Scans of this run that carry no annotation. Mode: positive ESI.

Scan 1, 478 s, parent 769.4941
194.9993 (100), 767.5075 (54), 601.4496 (33), 184.0698 (30), 577.5042 (30), 560.4996 (28), 578.5046 (28), 576.4984 (27), 335.1180 (27), 483.2414 (26)

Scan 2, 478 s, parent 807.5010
807.5100 (100), 805.4996 (56), 497.3023 (34), 563.4692 (32), 313.2698 (20), 198.9721 (18), 339.1822 (14), 331.2062 (14), 631.4727 (13), 553.3090 (11)

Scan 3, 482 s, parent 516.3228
516.3279 (100), 257.2469 (20), 456.3004 (14), 248.1295 (14), 266.1379 (12), 404.1977 (10), 319.2190 (8), 344.1770 (7), 513.3524 (6), 345.1947 (6)

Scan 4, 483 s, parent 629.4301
629.4264 (100), 627.4097 (60), 335.2200 (55), 336.2162 (22), 319.2243 (20), 337.2165 (19), 302.2085 (14), 305.2137 (14), 306.2740 (11), 313.1890 (11)

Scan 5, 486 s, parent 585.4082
585.4062 (100), 315.1900 (38), 293.2043 (26), 316.1942 (10), 294.2035 (6), 567.3947 (5), 582.3398 (4), 327.2247 (3), 297.1782 (3), 568.4124 (3)

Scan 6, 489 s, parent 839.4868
613.4756 (100), 839.4836 (55), 614.4780 (48), 837.4760 (16), 615.4865 (14), 617.5159 (14), 611.4619 (12), 612.4567 (10), 313.2720 (8), 601.2688 (7)

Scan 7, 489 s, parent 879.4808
879.4821 (100), 583.2485 (38), 877.4655 (33), 623.2363 (8), 584.2544 (8), 329.0293 (5), 858.4957 (5), 624.2469 (5), 288.9984 (5), 631.4615 (5)

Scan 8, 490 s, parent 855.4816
613.4728 (100), 629.4706 (69), 853.4672 (63), 839.4927 (58), 630.4736 (36), 611.4625 (35), 855.4811 (34), 614.4739 (26), 840.4874 (23), 601.2568 (19)

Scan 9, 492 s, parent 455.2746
455.2719 (100), 188.0729 (15), 315.1635 (14), 409.3847 (13), 239.2277 (11), 357.1505 (11), 427.3640 (11), 453.3692 (11), 407.2851 (10), 329.1236 (10)

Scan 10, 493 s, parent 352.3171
352.3183 (100), 313.2112 (18), 187.0253 (17), 282.2265 (16), 253.1593 (13), 315.0868 (12), 295.1907 (11), 202.0394 (11), 350.2821 (10), 226.1695 (10)

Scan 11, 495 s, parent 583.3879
583.3860 (100), 291.1894 (92), 315.1858 (12), 292.1939 (12), 316.1853 (9), 293.1965 (7), 283.2555 (7), 419.2065 (6), 430.8235 (5), 434.2041 (5)

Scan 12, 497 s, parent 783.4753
765.4600 (100), 611.4606 (97), 612.4654 (64), 766.4725 (58), 783.4706 (52), 313.2710 (32), 590.4778 (29), 571.4730 (28), 781.5079 (27), 184.0762 (24)

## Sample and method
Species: Cyanobacteria
Instrument: microTOF LC
Study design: Extracts of freshwater cyanobacteria strains from a culture collection were profiled by LC-MS. Crude extracts and selected fractions (75% and 100% MeOH) after C8 chromatography were analysed. No explicit comparison is designed.
Preparation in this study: Crude extracts and 75% and 100% MeOH fractions after C8 chromatography; analysed by LC-MS on a microTOF LC instrument.
Setting: freshwater
Material: culture extract
Method: microTOF LC
Study: Freshwater Cyanobacteria Crudes and Fractions University of Hawaii at Manoa
